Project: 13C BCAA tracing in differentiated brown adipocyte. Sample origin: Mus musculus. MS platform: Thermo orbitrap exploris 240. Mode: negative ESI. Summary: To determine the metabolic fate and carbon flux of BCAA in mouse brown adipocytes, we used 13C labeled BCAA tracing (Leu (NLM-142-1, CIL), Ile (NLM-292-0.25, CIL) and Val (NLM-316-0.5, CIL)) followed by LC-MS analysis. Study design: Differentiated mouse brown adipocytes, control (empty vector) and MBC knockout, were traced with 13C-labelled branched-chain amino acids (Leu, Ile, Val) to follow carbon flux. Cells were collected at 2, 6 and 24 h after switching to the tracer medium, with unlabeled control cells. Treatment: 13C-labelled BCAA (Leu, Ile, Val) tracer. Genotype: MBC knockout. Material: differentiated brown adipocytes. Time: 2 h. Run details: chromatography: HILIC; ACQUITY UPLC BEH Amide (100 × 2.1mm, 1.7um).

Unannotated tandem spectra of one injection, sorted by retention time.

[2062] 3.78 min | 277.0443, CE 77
[61.988:100]|[74.025:37]|[76.039:9]|[128.072:4]|[192.067:12]
[200.093:3]

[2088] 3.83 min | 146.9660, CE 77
[45.993:3]|[61.988:100]

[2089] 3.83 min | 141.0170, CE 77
[59.014:100]

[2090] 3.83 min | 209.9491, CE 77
[61.988:100]|[209.949:27]

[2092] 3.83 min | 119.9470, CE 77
[45.993:2]|[61.988:100]|[79.957:4]|[119.947:6]

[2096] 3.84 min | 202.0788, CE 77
[47.919:8]|[59.014:100]|[61.989:25]|[78.081:8]|[102.933:8]
[133.894:8]|[133.983:9]|[147.926:8]|[174.993:19]|[180.019:8]

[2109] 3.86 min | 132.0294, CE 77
[41.031:16]|[44.998:15]|[59.041:13]|[66.052:2]|[69.026:5]
[79.043:2]|[87.036:100]|[120.101:2]|[132.030:25]

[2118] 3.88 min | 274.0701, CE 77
[61.988:100]|[73.938:33]|[97.041:37]|[146.830:30]|[155.081:35]
[222.183:34]|[237.823:28]

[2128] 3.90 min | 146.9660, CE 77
[45.993:3]|[61.988:100]

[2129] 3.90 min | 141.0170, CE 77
[59.014:100]

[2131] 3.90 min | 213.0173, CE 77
[61.988:67]|[63.963:35]|[85.041:95]|[99.009:49]|[113.036:92]
[140.849:34]|[168.990:50]|[197.992:100]|[213.016:72]

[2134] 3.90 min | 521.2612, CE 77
[60.925:3]|[61.988:55]|[62.964:3]|[76.925:3]|[78.959:100]
[140.012:20]|[152.996:5]|[196.038:26]|[239.238:25]|[283.264:5]
[375.231:4]|[389.351:3]|[436.283:87]|[521.256:4]

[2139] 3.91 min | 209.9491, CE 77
[61.988:100]|[209.949:25]

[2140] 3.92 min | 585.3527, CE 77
[61.988:100]|[78.959:6]

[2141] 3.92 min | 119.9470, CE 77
[45.994:3]|[61.988:100]|[79.957:5]|[119.947:7]

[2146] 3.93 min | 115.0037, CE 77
[41.003:15]|[43.019:9]|[44.998:10]|[71.014:100]|[71.050:7]
[87.009:5]|[115.004:43]

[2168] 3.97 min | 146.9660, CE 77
[45.993:3]|[61.988:100]

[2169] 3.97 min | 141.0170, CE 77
[59.014:100]

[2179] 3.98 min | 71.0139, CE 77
[40.456:2]|[41.003:17]|[43.019:5]|[44.998:4]|[46.319:2]
[47.721:3]|[64.105:2]|[71.014:100]

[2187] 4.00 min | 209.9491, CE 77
[61.988:100]|[209.949:25]

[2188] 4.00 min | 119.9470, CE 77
[45.993:3]|[61.988:100]|[79.957:3]|[119.947:9]

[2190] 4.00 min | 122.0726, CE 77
[58.029:5]|[61.021:13]|[61.988:63]|[76.040:100]|[79.957:9]
[94.030:2]|[94.981:6]|[122.073:29]

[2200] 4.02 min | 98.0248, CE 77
[61.988:1]|[98.025:100]

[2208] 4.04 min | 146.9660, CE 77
[45.993:3]|[61.988:100]

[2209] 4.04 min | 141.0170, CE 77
[59.014:100]

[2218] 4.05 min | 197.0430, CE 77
[45.994:3]|[61.988:100]|[76.970:2]|[126.056:2]|[134.865:6]
[178.984:6]

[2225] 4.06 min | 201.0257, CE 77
[59.014:100]|[61.988:16]|[157.035:7]|[159.015:2]|[201.025:11]

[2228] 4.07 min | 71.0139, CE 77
[41.003:13]|[41.903:2]|[43.019:4]|[44.014:3]|[44.998:3]
[46.017:3]|[49.475:3]|[49.764:3]|[50.158:2]|[53.003:3]
[59.037:2]|[65.978:3]|[71.014:100]

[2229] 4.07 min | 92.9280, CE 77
[54.909:7]|[62.004:9]|[92.928:100]

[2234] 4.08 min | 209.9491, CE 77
[61.988:100]|[209.949:26]

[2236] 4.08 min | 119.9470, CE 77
[45.993:3]|[61.988:100]|[79.957:3]|[119.947:6]

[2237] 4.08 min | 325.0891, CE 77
[61.988:100]

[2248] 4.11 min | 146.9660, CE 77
[45.993:3]|[61.988:100]

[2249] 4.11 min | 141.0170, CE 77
[59.014:100]

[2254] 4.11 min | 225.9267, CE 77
[61.988:100]|[225.927:17]

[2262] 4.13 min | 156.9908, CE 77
[59.014:100]|[112.923:28]|[132.084:2]

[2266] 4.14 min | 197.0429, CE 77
[45.993:2]|[61.988:100]|[76.970:4]|[134.865:4]|[178.984:8]

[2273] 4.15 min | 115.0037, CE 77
[41.003:15]|[43.019:9]|[44.998:10]|[71.014:100]|[87.009:5]
[115.004:42]

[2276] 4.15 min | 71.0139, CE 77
[41.003:16]|[45.764:4]|[71.014:100]

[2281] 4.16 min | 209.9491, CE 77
[61.988:100]|[78.959:4]|[152.996:5]|[209.949:26]

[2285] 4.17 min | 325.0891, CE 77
[61.988:100]

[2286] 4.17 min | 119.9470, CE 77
[45.993:3]|[61.988:100]|[79.958:4]|[119.947:5]

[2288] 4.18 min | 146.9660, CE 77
[45.993:3]|[61.988:100]

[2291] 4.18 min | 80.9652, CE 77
[43.062:1]|[57.909:1]|[63.962:1]|[80.965:100]

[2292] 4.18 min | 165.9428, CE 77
[41.999:2]|[45.994:4]|[61.988:100]|[80.965:5]|[85.041:3]
[97.041:4]|[101.981:33]|[136.017:5]

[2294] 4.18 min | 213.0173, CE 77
[52.925:11]|[61.988:100]|[78.919:25]|[79.957:13]|[80.965:37]
[110.976:14]|[118.942:14]|[132.868:10]|[151.026:18]

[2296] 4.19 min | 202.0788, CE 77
[59.014:100]|[61.988:25]|[83.944:6]|[121.878:5]|[159.034:7]
[174.993:9]|[187.015:6]

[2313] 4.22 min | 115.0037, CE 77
[41.003:15]|[43.019:10]|[44.998:9]|[71.014:100]|[87.009:3]
[115.004:42]

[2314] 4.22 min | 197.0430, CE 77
[45.994:3]|[61.988:100]|[76.970:4]|[134.865:5]|[178.984:8]

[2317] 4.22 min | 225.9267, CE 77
[61.988:100]|[93.046:4]|[225.927:18]

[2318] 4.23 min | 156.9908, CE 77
[59.014:100]|[61.989:3]|[112.923:29]

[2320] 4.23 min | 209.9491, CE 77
[61.988:100]|[78.959:5]|[152.996:5]|[209.949:28]

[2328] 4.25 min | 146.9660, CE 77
[45.993:3]|[61.988:100]

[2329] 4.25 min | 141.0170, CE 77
[59.014:100]

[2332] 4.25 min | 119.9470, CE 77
[45.994:4]|[61.988:100]|[119.947:6]

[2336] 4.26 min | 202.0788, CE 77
[59.014:100]|[61.988:27]|[66.010:6]|[103.098:7]|[159.033:7]
[159.064:6]|[166.091:6]|[174.992:8]|[181.083:7]

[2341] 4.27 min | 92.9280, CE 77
[43.809:2]|[44.269:3]|[45.512:3]|[47.658:3]|[60.442:2]
[60.836:2]|[65.014:3]|[66.829:2]|[92.928:100]

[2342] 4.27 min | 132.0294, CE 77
[41.031:9]|[44.998:16]|[57.026:3]|[59.041:13]|[69.026:3]
[87.036:100]|[88.040:3]|[132.030:21]

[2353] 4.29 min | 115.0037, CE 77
[41.003:10]|[43.019:9]|[44.998:11]|[71.014:100]|[87.009:4]
[115.004:35]

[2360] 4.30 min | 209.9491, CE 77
[61.988:100]|[209.949:31]

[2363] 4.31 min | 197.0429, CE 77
[45.994:4]|[61.988:100]|[76.970:2]|[126.056:3]|[134.865:8]
[178.984:10]

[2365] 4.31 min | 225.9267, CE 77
[61.988:100]|[225.927:16]

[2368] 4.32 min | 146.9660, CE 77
[45.993:3]|[61.988:100]

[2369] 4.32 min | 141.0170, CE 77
[59.014:100]

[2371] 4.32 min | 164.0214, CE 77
[41.999:6]|[59.014:6]|[61.988:12]|[66.010:13]|[90.010:20]
[96.071:5]|[106.875:5]|[107.013:7]|[117.021:18]|[120.046:8]
[122.850:5]|[134.024:87]|[145.111:5]|[164.021:100]

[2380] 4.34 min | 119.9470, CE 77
[45.993:3]|[61.988:100]|[119.947:6]

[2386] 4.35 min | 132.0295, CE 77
[41.031:12]|[44.998:17]|[57.026:3]|[58.029:3]|[59.041:16]
[87.036:100]|[132.029:18]

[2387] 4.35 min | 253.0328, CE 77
[57.976:73]|[61.988:100]|[66.010:11]|[110.135:7]|[113.093:8]
[147.032:21]|[151.835:8]|[170.911:7]|[190.037:89]|[198.954:9]
[235.011:8]|[250.896:8]

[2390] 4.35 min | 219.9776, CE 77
[61.988:100]|[127.889:3]|[173.882:3]

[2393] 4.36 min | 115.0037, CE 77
[41.003:14]|[43.019:9]|[44.998:10]|[71.014:100]|[87.009:3]
[115.004:44]

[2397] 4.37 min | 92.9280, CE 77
[46.976:9]|[65.015:11]|[67.944:7]|[92.928:100]

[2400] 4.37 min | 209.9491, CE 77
[61.988:100]|[78.959:3]|[152.996:2]|[209.949:31]

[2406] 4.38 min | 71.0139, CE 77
[40.197:4]|[41.003:17]|[41.999:4]|[43.019:6]|[53.264:3]
[60.070:3]|[64.496:3]|[69.164:3]|[71.014:100]

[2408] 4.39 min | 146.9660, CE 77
[45.993:3]|[61.988:100]|[89.024:2]

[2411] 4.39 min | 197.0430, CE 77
[45.994:4]|[61.988:100]|[74.873:2]|[76.970:3]|[126.056:5]
[127.022:2]|[134.866:4]|[153.170:3]|[178.984:3]

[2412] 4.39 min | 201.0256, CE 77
[59.014:11]|[61.988:3]|[89.024:100]

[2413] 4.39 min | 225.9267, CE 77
[61.988:100]|[225.926:19]

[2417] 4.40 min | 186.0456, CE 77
[43.000:31]|[71.014:7]|[115.021:100]

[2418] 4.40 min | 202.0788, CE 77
[46.693:100]|[51.621:89]|[57.010:95]|[79.655:98]|[87.218:100]

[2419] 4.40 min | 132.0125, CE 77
[41.031:5]|[42.003:2]|[44.998:8]|[59.041:6]|[87.036:41]
[114.025:4]|[115.021:5]|[132.013:100]

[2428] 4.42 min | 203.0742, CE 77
[46.123:100]|[48.147:83]|[50.548:78]|[51.856:95]|[52.430:82]
[57.849:88]|[61.760:86]|[64.647:81]|[78.541:80]|[80.510:80]
[90.368:96]|[97.647:89]|[148.913:77]|[164.896:90]

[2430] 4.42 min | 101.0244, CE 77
[44.032:4]|[55.019:7]|[57.035:37]|[59.014:9]|[61.988:8]
[71.014:15]|[73.029:10]|[75.084:5]|[88.082:5]|[101.025:100]

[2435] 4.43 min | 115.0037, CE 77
[41.003:14]|[43.000:10]|[43.019:10]|[44.998:11]|[71.014:100]
[87.009:4]|[115.004:42]

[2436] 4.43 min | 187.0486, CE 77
[43.000:28]|[71.014:7]|[115.021:100]

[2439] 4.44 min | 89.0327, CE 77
[41.003:13]|[43.019:100]|[71.014:6]|[87.009:4]

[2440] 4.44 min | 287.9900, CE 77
[55.080:5]|[61.989:18]|[76.970:30]|[89.024:36]|[107.054:5]
[115.021:39]|[131.937:5]|[146.971:9]|[154.947:42]|[172.958:13]
[192.998:47]|[211.009:4]|[252.965:8]|[270.976:100]

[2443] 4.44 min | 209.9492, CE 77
[61.988:100]|[78.959:2]|[152.996:3]|[209.949:25]

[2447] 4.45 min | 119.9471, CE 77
[45.994:3]|[61.988:100]|[79.957:3]|[119.947:5]

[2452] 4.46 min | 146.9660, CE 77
[45.993:3]|[61.988:100]

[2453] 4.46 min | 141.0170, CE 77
[59.014:100]

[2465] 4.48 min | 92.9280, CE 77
[65.015:24]|[66.935:16]|[72.079:15]|[92.928:100]
